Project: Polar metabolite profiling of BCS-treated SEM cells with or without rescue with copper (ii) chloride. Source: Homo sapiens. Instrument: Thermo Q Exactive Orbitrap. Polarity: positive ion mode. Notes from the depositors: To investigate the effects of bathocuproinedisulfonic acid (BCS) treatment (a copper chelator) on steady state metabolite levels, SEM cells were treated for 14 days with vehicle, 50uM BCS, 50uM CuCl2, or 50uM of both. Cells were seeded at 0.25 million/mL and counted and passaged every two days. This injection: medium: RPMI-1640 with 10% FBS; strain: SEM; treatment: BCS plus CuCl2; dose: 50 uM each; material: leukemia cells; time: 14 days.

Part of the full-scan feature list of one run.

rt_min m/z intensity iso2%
6.10 228.123 7.7e4 -
6.10 208.170 7.3e4 -
6.10 123.117 7.0e4 -
6.13 461.358 3.0e5 -
6.13 91.107 2.2e5 -
6.13 138.122 2.1e5 -
6.13 133.072 1.7e5 -
6.13 194.085 1.5e5 -
6.13 231.134 1.5e5 -
6.13 211.169 1.4e5 -
6.13 304.102 1.2e5 -
6.13 168.090 1.2e5 -
6.13 304.247 1.1e5 -
6.13 230.175 1.0e5 -
6.13 113.023 1.0e5 -
6.13 198.149 9.6e4 -
6.13 253.154 9.6e4 -
6.13 326.105 8.9e4 -
6.13 522.251 8.8e4 -
6.13 301.088 8.7e4 -
6.13 517.040 8.3e4 -
6.13 112.087 7.7e4 -
6.13 256.045 7.4e4 -
6.15 134.118 3.0e5 -
6.15 83.060 2.9e5 -
6.15 124.087 2.5e5 -
6.15 761.579 1.0e5 -
6.15 234.149 8.9e4 -
6.15 365.205 8.8e4 -
6.15 276.195 8.8e4 -
6.15 245.194 8.1e4 -
6.18 212.087 7.9e4 -
6.20 143.081 3.7e5 -
6.20 233.113 2.4e5 -
6.20 450.932 1.9e5 -
6.20 219.057 1.8e5 -
6.20 336.325 8.0e4 -
6.20 145.061 7.2e4 -
6.20 195.088 6.4e4 -
6.23 516.037 3.6e5 -
